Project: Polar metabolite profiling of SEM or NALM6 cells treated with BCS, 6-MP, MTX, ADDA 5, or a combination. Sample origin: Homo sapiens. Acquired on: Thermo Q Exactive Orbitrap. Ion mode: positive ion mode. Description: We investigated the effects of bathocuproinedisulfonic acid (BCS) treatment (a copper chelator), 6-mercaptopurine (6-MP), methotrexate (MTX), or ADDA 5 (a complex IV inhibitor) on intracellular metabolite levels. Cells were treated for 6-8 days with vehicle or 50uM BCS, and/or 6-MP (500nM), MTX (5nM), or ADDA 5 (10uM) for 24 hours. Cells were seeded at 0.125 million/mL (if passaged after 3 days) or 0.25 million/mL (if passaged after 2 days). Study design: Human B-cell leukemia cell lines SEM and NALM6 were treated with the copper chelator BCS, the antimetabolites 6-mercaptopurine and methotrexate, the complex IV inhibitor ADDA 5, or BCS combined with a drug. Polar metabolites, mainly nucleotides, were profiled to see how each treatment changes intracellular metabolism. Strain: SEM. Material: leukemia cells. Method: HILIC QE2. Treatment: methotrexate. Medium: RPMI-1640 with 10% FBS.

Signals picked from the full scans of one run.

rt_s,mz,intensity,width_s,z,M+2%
125,212.114,3.2e5,12,-,-
125,224.151,3.2e5,13,-,-
125,187.098,3.1e5,19,-,-
125,261.146,3.0e5,12,-,-
125,162.103,2.9e5,16,-,-
125,235.130,2.8e5,13,-,-
125,263.125,2.8e5,33,-,-
125,240.109,2.7e5,10,-,-
125,146.092,2.5e5,35,-,-
125,245.151,2.3e5,10,-,-
125,179.112,2.1e5,18,-,-
127,380.164,5.5e5,18,-,-
127,217.107,3.0e5,15,-,-
128,251.185,8.0e5,10,-,-
128,318.054,5.6e5,9,-,-
128,357.087,5.3e5,12,-,-
128,177.074,4.6e5,13,-,-
128,476.306,4.4e5,9,-,-
128,250.063,4.0e5,7,-,-
128,91.054,2.8e5,19,-,-
128,240.196,2.6e5,9,-,-
128,135.080,2.2e5,35,-,-
130,208.170,7.3e5,13,-,-
130,114.037,7.1e5,7,-,-
130,309.126,6.7e5,10,-,-
130,163.148,5.9e5,10,-,-
130,161.046,5.3e5,12,-,-
130,432.280,4.2e5,15,-,-
130,181.159,4.1e5,9,-,-
130,81.394,3.6e5,16,-,-
130,162.038,3.4e5,13,-,-
130,89.842,3.4e5,15,-,-
130,473.083,3.3e5,13,-,-
130,209.154,3.3e5,25,-,-
130,307.111,3.3e5,12,-,-
130,520.334,2.9e5,9,-,-
130,403.124,2.7e5,12,-,-
130,358.368,2.5e5,24,-,-
130,285.094,2.4e5,18,-,-
130,179.064,2.2e5,22,-,-
130,124.112,2.0e5,7,-,-
130,88.022,1.9e5,12,-,-
131,74.060,1.4e6,32,-,-
131,75.055,8.2e5,24,-,-
131,380.036,8.0e5,12,-,-
131,90.055,4.4e5,6,-,-
131,266.173,2.6e5,9,-,-
131,174.090,2.4e5,12,-,-
131,133.101,1.6e5,13,-,-
133,280.136,5.7e5,31,-,-
133,193.159,3.4e5,28,-,-
133,216.196,3.0e5,16,-,-
133,237.169,2.8e5,12,-,-
133,778.572,2.6e5,15,-,-
133,137.090,2.3e5,12,-,-
133,227.164,2.0e5,10,-,-
133,191.143,1.9e5,6,-,-
133,172.141,1.8e5,12,-,-
134,236.047,3.1e5,10,-,-
134,139.988,2.3e5,24,-,-
134,180.102,2.3e5,16,-,-
134,147.092,1.9e5,19,-,-
136,344.227,9.6e5,10,-,-
136,388.254,6.4e5,13,-,-
136,184.170,4.4e5,6,-,-
136,343.295,4.4e5,15,-,-
136,154.990,3.2e5,30,-,-
136,330.054,1.8e5,7,-,-
137,230.175,9.0e5,9,-,-
137,193.144,4.7e5,9,-,-
137,166.159,4.0e5,10,-,-
137,327.201,4.0e5,10,-,-
137,136.112,2.1e5,27,-,-
137,338.341,1.8e5,7,-,-
139,213.160,2.2e5,25,-,-
139,193.002,1.7e5,6,-,-
139,72.044,1.5e5,15,-,-
140,453.343,1.1e6,7,-,-
140,249.134,7.8e5,9,-,-
140,420.332,6.9e5,34,-,-
140,427.095,5.3e5,9,-,-
140,516.009,3.6e5,7,-,-
140,460.203,3.4e5,25,-,-
140,814.686,2.9e5,13,-,-
140,142.123,2.4e5,12,-,-
140,377.166,2.4e5,13,-,-
140,87.511,2.3e5,15,-,-
140,680.478,1.8e5,12,-,-
140,248.114,1.6e5,19,-,-
140,798.596,1.6e5,9,-,-
142,164.082,5.9e5,16,-,-
142,224.029,4.9e5,9,-,-
142,178.098,4.0e5,19,-,-
142,172.133,3.4e5,12,-,-
142,214.180,3.3e5,24,-,-
142,150.128,2.3e5,22,-,-
142,196.108,2.3e5,21,-,-
143,198.149,1.3e6,4,-,-
143,174.149,8.9e5,6,-,-
143,151.087,8.7e5,7,-,-
